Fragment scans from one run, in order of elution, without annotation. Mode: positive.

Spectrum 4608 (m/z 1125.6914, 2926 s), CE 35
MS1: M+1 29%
1107.6499:21 1106.6754:26 1097.6016:3 1096.6587:4 1067.6486:77 1066.7161:100 1066.0557:17 1039.6938:4 1038.7078:3 996.7158:5 995.6588:8 864.5688:3

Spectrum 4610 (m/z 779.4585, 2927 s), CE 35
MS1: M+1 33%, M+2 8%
617.3621:2 519.3304:45 501.2763:100 469.2348:3 283.2662:2

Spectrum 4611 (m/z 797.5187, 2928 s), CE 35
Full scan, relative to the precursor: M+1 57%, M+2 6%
693.5096:3 519.3145:100

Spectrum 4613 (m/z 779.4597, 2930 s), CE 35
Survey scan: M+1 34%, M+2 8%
617.4770:2 519.3141:41 501.2656:100 469.2610:3 283.1784:3

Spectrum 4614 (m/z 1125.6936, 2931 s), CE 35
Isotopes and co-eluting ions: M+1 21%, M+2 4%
1107.6554:22 1106.6597:22 1097.6376:3 1096.6348:4 1067.6608:84 1066.6340:100 1039.6848:3 1038.7087:3 996.5768:6 995.6035:7 864.5187:2

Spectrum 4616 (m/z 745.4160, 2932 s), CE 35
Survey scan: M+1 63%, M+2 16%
519.3153:100 467.2291:50

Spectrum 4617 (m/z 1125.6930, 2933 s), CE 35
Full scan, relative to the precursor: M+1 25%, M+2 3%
1107.6470:20 1106.6680:23 1097.7163:3 1096.5619:3 1067.6545:74 1066.6232:100 1039.6831:3 1038.7305:3 996.6256:5 995.6693:6

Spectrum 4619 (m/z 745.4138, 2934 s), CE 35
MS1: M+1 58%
519.3400:100 467.1997:50

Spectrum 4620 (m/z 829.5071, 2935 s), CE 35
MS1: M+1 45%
759.4128:8 535.3119:100 465.2791:5

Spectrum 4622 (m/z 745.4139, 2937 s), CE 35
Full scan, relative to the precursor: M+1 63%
583.4503:2 519.3098:100 467.1940:55

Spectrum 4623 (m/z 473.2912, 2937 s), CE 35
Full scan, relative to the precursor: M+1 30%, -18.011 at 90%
455.1759:100 399.2344:4 319.2991:2 291.1982:5 275.1841:7 273.2721:3 251.1504:93 235.1606:2 223.0374:5 195.0353:68 193.1019:5 167.0597:7

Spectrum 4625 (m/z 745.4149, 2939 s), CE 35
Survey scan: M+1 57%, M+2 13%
519.3038:100 467.2016:78

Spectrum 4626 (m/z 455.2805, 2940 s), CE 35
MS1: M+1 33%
437.3345:7 399.1847:7 317.1603:3 289.1173:3 275.1759:13 273.2649:4 261.2551:3 251.1362:98 247.1128:3 233.1526:9 205.2077:14 195.0130:100 193.0863:7 149.1665:5

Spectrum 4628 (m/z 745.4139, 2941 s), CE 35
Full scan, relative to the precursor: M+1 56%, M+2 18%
583.3524:2 519.3031:96 467.2542:100

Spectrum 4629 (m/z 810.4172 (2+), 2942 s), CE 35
1221.5627:12 1165.5811:15 1164.5475:28 1065.4819:12 994.4377:7 793.5726:14 792.8083:8 788.1224:33 737.0238:75 736.3919:100 727.7225:9 722.7324:27 680.0689:85 666.0618:26

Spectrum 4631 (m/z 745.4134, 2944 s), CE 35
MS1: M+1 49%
583.4516:2 519.3228:78 467.2285:100

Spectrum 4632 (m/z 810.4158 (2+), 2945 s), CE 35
1221.5568:13 1165.5837:14 1164.5500:28 1065.4875:12 994.5374:7 793.6138:13 788.1035:32 737.0051:69 736.3525:100 727.8674:8 723.0810:10 722.3934:12 680.0707:86 666.0982:23

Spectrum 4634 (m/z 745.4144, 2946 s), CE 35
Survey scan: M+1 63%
727.3872:2 519.3163:71 467.2034:100

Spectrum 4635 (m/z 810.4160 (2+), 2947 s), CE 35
1222.6119:5 1221.5640:8 1165.5513:9 1164.5297:17 1065.5088:8 793.1584:10 788.0894:20 737.4940:11 736.5860:100 727.6504:5 722.6846:16 680.4636:28 679.8186:29 666.0767:15

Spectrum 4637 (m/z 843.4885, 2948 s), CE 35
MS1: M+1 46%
825.4794:31 797.4197:9 757.3864:100 745.4075:6 727.4365:3 716.3926:3 565.3749:2 551.2830:15 533.3185:15

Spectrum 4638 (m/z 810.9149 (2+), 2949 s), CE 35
1221.5671:7 1165.5626:9 1164.5499:17 1065.5139:8 994.5030:5 793.5765:8 788.1085:17 737.4818:7 736.5942:100 727.7440:5 722.6276:14 680.4982:24 679.8735:30 666.0630:14

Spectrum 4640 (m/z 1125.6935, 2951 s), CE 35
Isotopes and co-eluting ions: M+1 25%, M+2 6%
1107.7269:22 1106.9111:18 1097.6423:4 1096.6176:3 1067.6403:100 1066.5812:72 1039.6188:4 1038.6440:2 996.6078:7 995.6342:5

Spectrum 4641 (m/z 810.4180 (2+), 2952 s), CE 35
1222.6178:6 1221.5701:8 1165.5652:11 1164.5208:17 1065.4944:8 994.4080:4 793.2141:8 788.0482:17 737.4875:8 736.5807:100 722.6353:15 680.9740:4 680.0839:53 666.0072:15

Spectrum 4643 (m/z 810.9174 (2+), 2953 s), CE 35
1221.5802:7 1165.5776:9 1164.5461:18 1065.4924:7 793.5807:7 788.1555:16 737.4521:7 736.6058:100 723.0173:7 722.4032:7 680.5291:23 679.8492:29 666.5058:7 665.8843:8

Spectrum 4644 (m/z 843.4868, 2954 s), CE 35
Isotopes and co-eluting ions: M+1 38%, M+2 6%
825.4873:40 797.4479:32 785.4603:3 757.4079:100 745.4931:7 716.4554:2 715.5081:2 681.4357:2 565.3393:6 551.2893:21 533.3234:19 519.3833:3

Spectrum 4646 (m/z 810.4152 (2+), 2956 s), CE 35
1221.5725:7 1165.6104:10 1164.5354:16 1065.4695:7 793.1399:7 788.5877:7 787.9495:10 737.4605:8 736.5745:100 723.1653:8 722.4041:9 680.0767:53 666.6002:8 665.8661:9

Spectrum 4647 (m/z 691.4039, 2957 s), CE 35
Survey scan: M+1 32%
571.5345:2 519.3232:100 413.2396:21

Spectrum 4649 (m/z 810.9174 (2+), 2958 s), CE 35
1221.5389:12 1165.5881:15 1164.5409:26 1065.4984:13 994.4813:7 793.1624:13 788.1859:25 737.0215:74 736.3831:100 727.7249:11 723.0827:11 722.4441:16 680.0522:88 666.0569:21

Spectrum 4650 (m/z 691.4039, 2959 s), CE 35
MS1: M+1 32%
519.3207:100 413.2383:22

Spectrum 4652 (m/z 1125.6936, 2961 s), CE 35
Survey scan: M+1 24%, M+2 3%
1107.6604:27 1106.6454:20 1097.6550:4 1096.6074:3 1067.6521:100 1066.6196:94 1039.6694:4 1038.5970:4 996.7273:7 995.6433:6 864.5237:2

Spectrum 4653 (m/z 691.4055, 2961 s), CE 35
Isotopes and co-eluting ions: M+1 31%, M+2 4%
519.3372:100 413.2023:28

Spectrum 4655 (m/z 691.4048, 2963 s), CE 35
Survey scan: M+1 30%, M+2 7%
519.3212:100 413.2105:37

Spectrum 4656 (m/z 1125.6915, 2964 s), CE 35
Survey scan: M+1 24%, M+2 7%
1107.6719:17 1106.6687:22 1097.6685:3 1096.6641:4 1067.6523:63 1066.6205:100 1039.6615:3 1038.7595:3 996.6599:4 995.6951:7 864.5371:2

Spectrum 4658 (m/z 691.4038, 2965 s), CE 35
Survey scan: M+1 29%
571.4554:2 519.3348:100 413.2225:55

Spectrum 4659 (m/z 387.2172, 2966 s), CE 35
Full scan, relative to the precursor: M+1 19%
331.2468:9 303.2245:3 251.0569:100 209.0700:3 195.0228:64

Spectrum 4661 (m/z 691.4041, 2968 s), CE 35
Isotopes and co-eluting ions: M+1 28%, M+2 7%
571.4830:3 519.3558:100 413.2074:81

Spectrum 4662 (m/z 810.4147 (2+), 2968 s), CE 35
1221.5911:7 1165.5762:9 1164.5615:17 1065.4966:8 793.6491:7 788.5312:9 787.9070:10 737.4584:7 736.6016:100 722.4529:9 680.4855:26 679.8170:29 666.5220:7 665.8632:9

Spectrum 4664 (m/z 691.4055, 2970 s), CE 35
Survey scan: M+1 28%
571.4980:2 519.3121:97 413.2098:100

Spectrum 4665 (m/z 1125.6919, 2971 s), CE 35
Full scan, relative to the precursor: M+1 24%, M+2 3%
1107.6682:17 1106.6504:22 1097.6627:2 1096.6644:4 1067.6489:64 1066.6333:100 1039.6677:3 1038.6707:4 996.6288:4 995.6393:7 864.5353:2

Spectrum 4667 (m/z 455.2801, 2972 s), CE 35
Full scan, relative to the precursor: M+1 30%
399.2816:7 303.1757:2 251.1262:100 233.1732:9 217.2238:8 205.2248:10 195.1213:6

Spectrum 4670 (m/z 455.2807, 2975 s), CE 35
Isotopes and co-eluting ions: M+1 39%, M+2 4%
399.2410:6 303.2530:2 251.1098:100 233.0842:9 217.1923:8 205.2148:10 195.1217:4 191.1211:2 149.1912:2

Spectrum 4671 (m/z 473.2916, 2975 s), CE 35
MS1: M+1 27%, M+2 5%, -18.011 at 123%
455.1873:100 251.1119:53 233.0553:5 217.1738:3 205.2083:6

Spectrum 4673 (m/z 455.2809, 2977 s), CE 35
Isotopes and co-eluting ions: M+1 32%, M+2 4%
437.2915:2 399.2823:7 303.1971:2 251.1238:100 233.0741:10 217.2449:7 205.2516:10 195.0370:3 191.1429:2

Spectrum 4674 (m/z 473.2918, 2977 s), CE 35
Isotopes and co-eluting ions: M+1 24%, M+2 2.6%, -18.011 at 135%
455.2086:100 251.1811:46 233.1804:3 217.1655:3 205.2638:4 195.1342:2

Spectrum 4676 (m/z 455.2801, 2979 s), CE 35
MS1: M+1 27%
399.2909:6 251.1523:100 233.1711:10 205.2568:10 195.1211:3

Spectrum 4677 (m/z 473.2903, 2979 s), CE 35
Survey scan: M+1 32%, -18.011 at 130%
455.1782:100 251.1104:53 233.1725:4 217.2678:3 205.1581:7 195.1181:3

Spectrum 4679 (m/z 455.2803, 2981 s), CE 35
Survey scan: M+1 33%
437.3641:2 399.2588:6 251.1110:100 233.0957:11 217.2084:8 195.0546:3

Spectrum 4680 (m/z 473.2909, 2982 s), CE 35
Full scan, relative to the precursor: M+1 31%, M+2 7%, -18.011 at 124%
455.2290:100 251.0985:54 233.1047:5 217.2357:3 205.2126:6 195.0830:3

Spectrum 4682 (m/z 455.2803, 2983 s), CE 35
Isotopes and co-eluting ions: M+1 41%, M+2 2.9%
437.2803:2 399.2601:6 303.1295:2 251.0806:100 233.1897:10 217.1809:7 205.2280:9 194.9980:4 191.2278:2

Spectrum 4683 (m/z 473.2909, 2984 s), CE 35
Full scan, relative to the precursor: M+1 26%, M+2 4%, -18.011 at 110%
455.1919:100 251.1854:54 233.0587:5 217.2256:2 205.2622:6 195.0643:4

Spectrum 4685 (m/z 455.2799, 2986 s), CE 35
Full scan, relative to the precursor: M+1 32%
437.3612:3 399.2499:7 251.1175:100 233.0880:10 217.2759:8 205.2052:10 195.1260:6 191.0408:2

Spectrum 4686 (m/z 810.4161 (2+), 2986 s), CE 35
1222.6003:8 1221.6638:11 1165.5522:15 1164.5468:25 1065.4983:11 994.5252:9 793.4803:10 788.1257:30 737.0121:72 736.3942:100 722.7155:20 680.0691:82 666.4639:13 665.8489:10

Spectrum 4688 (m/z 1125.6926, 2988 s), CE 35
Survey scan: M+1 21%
1107.6617:27 1106.6649:19 1097.7603:4 1096.6248:3 1067.6425:100 1066.6411:90 1039.6924:4 1038.7056:3 996.6165:7 995.6240:7 864.5392:2

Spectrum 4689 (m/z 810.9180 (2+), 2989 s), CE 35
1221.5724:7 1165.5551:9 1164.5536:17 1065.4935:8 793.1950:7 788.1180:18 737.5217:4 736.5945:100 727.7892:5 723.1096:7 722.4447:9 680.5188:21 679.8912:31 666.0744:13

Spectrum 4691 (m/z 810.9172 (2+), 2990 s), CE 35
1222.5811:5 1221.6052:8 1165.5415:10 1164.5571:19 1065.4979:7 793.1802:8 788.1688:20 737.4756:9 736.5927:100 727.6351:5 722.6085:13 680.9216:7 680.0325:54 666.0762:15

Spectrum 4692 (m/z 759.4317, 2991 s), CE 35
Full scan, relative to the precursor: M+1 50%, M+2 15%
691.4927:15 519.2796:58 481.2442:100

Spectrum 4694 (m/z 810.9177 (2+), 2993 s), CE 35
1221.5657:7 1165.5864:10 1164.5519:18 1065.4899:8 994.4782:5 793.6233:8 788.5473:10 787.8952:11 737.4575:7 736.6003:100 723.0607:8 722.4395:7 680.0836:54 666.0768:14

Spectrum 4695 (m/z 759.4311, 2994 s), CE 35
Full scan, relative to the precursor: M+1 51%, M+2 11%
691.3937:19 519.3159:54 481.2322:100

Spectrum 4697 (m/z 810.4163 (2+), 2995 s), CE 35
1221.5896:14 1165.5751:17 1164.5454:31 1065.4883:12 793.1584:12 788.5055:17 787.9011:19 737.0114:74 736.3332:100 723.0683:12 722.4024:11 680.0706:86 666.5153:12 665.8354:15

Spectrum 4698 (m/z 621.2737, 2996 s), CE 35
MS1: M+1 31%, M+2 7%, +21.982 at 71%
593.3223:5 589.3460:4 561.2829:100

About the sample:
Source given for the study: Eucalyptus camaldulensis
Acquired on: LTQ-FT (Thermo Fisher Scientific)
Sample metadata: tissue: leaf; organism: Eucalyptus camaldulensis; isolate: KDRI2022_SE32_EC0001
Study: Eucalyptus camaldulensis leaf metabolite analysis
